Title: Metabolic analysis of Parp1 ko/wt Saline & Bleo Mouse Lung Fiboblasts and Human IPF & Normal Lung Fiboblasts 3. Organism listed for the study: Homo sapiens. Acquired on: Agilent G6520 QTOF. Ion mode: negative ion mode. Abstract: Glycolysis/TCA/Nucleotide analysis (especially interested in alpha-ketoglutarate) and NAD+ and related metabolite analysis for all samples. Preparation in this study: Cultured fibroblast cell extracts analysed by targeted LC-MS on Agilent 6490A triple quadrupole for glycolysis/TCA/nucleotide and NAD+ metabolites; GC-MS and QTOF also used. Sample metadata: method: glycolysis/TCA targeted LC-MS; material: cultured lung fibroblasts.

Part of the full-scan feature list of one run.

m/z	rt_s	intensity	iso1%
325.017	1570	1.2e3	-
248.972	1570	1.1e3	-
285.045	1570	7.0e2	-
982.282	1571	7.7e2	-
246.892	1572	7.3e2	-
135.894	1573	8.4e2	-
330.911	1575	1.2e3	-
174.955	1576	2.5e3	-
285.099	1579	1.6e3	-
263.051	1579	9.3e2	-
982.297	1579	7.6e2	-
1063.019	1580	7.3e2	-
234.920	1583	1.5e3	-
959.984	1586	1.4e3	-
827.992	1586	7.5e2	-
174.956	1588	2.5e3	-
132.938	1588	8.8e2	-
281.250	1588	7.7e2	-
261.056	1591	1.9e3	-
306.073	1591	7.2e2	-
233.923	1592	1.2e3	-
186.973	1593	7.5e2	-
1176.236	1594	1.9e3	43
691.975	1594	1.5e3	-
983.993	1594	1.0e3	-
581.956	1594	9.0e2	-
284.266	1594	8.9e2	-
1007.994	1594	8.1e2	-
116.927	1594	7.1e2	-
257.817	1597	1.2e3	-
984.010	1597	9.9e2	-
173.076	1597	7.3e2	-
197.805	1599	1.2e3	-
310.899	1600	9.9e2	-
270.931	1600	8.4e2	-
292.890	1602	1.9e3	-
255.821	1602	1.3e3	-
285.044	1602	7.7e2	-
248.970	1603	1.1e3	-
186.974	1604	1.1e3	-
310.903	1604	9.3e2	-
171.100	1604	7.4e2	-
285.100	1605	1.7e3	-
1198.336	1605	1.1e3	-
219.844	1605	8.3e2	-
343.071	1606	1.3e3	-
155.945	1607	1.6e3	-
691.969	1608	9.5e2	-
174.059	1609	7.5e2	-
221.839	1609	7.1e2	-
176.983	1610	8.6e2	-
156.944	1611	1.4e3	-
470.254	1611	1.2e3	-
132.935	1611	8.5e2	-
248.046	1612	8.3e2	-
284.270	1612	7.8e2	-
171.101	1613	8.4e2	-
195.810	1614	1.1e3	-
983.997	1614	1.0e3	-
115.075	1614	8.8e2	-
246.888	1615	1.0e3	-
281.247	1616	1.2e3	-
121.031	1616	9.4e2	-
261.055	1617	1.8e3	-
197.808	1617	1.2e3	-
171.137	1617	8.7e2	-
192.069	1617	8.1e2	-
248.043	1619	1.1e3	-
487.283	1621	1.6e3	-
270.881	1621	8.0e2	-
227.203	1622	1.6e3	-
197.806	1623	9.1e2	-
978.972	1623	7.5e2	-
174.059	1624	8.3e2	-
171.133	1625	8.0e2	-
444.239	1625	7.6e2	-
227.201	1626	2.7e3	-
281.248	1626	2.2e3	-
433.292	1626	1.1e3	-
950.464	1626	9.6e2	-
950.353	1626	8.2e2	-
279.230	1626	7.0e2	-
208.071	1627	1.5e3	-
193.055	1627	1.4e3	-
514.671	1627	9.3e2	-
299.003	1627	7.7e2	-
271.160	1627	7.1e2	-
1085.531	1628	1.4e3	-
1069.522	1628	1.2e3	-
292.891	1628	9.6e2	-
964.585	1628	8.8e2	-
225.080	1628	7.3e2	-
235.180	1629	2.4e3	-
253.215	1629	1.9e3	-
128.036	1629	1.0e3	-
351.220	1629	8.3e2	-
242.221	1630	9.8e2	-
325.184	1630	8.0e2	-
112.984	1630	7.6e2	-
515.288	1630	7.0e2	-
297.151	1631	1.6e3	-
293.177	1631	1.5e3	-
1069.398	1631	1.2e3	-
964.367	1631	8.0e2	-
513.296	1632	9.1e2	-
437.268	1632	7.8e2	-
279.160	1632	7.5e2	-
112.986	1633	8.4e2	-
978.968	1633	7.2e2	-
284.266	1634	1.5e3	-
1085.397	1634	1.2e3	-
1177.236	1635	1.0e3	-
1069.285	1635	8.8e2	-
437.263	1635	7.7e2	-
121.029	1636	8.2e2	-
489.279	1636	7.8e2	-
661.372	1637	9.0e2	-
1005.972	1640	9.6e2	-
112.983	1641	7.9e2	-
132.935	1641	7.3e2	-
959.997	1644	1.0e3	-
697.469	1644	8.3e2	-
209.935	1644	7.5e2	-
174.058	1645	7.0e2	-
174.955	1646	1.7e3	-
648.464	1646	1.3e3	-
248.048	1646	1.2e3	-
177.038	1646	8.6e2	-
646.451	1647	1.3e3	-
345.089	1647	8.5e2	-
197.808	1647	7.8e2	-
810.524	1648	1.1e3	-
795.521	1648	8.3e2	-
209.070	1648	7.9e2	-
719.477	1649	1.6e3	51
121.031	1649	8.2e2	-
647.463	1650	3.1e3	-
827.986	1651	1.5e3	18
699.493	1651	1.3e3	-
834.526	1651	1.0e3	-
769.511	1651	9.4e2	-
675.488	1651	7.6e2	-
156.943	1651	7.2e2	-
745.499	1652	1.7e3	-
171.101	1652	1.3e3	-
697.475	1652	8.4e2	63
225.081	1652	7.5e2	-
695.462	1653	1.3e3	-
116.968	1653	8.8e2	-
174.988	1653	8.0e2	-
671.464	1654	1.6e3	55
788.541	1654	1.2e3	-
725.501	1654	1.1e3	-
793.517	1654	1.0e3	-
345.086	1654	8.5e2	-
176.986	1654	7.1e2	-
836.539	1656	7.7e2	65
723.495	1657	2.5e3	-
984.006	1657	1.0e3	-
795.533	1657	8.7e2	-
195.031	1657	7.2e2	-
645.448	1658	3.2e3	-
885.548	1658	1.8e3	53
701.509	1658	1.3e3	-
700.506	1658	7.6e2	-
740.507	1658	7.3e2	-
619.430	1658	7.3e2	-
791.548	1658	7.2e2	-
773.527	1658	7.2e2	-
722.505	1659	1.7e3	-
130.086	1659	7.9e2	-
721.491	1660	1.9e3	-
764.532	1661	8.1e2	64
209.067	1661	7.2e2	-
176.895	1661	7.2e2	-
748.519	1662	1.9e3	-
235.180	1663	2.1e3	-
746.508	1663	1.6e3	-
769.528	1663	1.0e3	-
749.510	1663	9.8e2	-
174.057	1663	7.7e2	-
177.042	1664	1.0e3	-
738.516	1664	8.6e2	54
423.088	1665	7.1e2	-
766.522	1666	2.2e3	48
702.512	1667	9.0e2	-
269.243	1667	8.2e2	-
271.155	1667	7.9e2	-
794.552	1668	1.9e3	51
790.554	1668	1.8e3	-
984.003	1671	1.2e3	-
749.521	1671	1.0e3	-
816.555	1671	9.8e2	-
791.560	1671	9.1e2	-
764.536	1671	8.0e2	-
174.952	1672	1.2e3	-
263.053	1672	1.2e3	-
121.033	1673	9.9e2	-
339.034	1674	1.0e3	-
195.906	1674	7.1e2	-
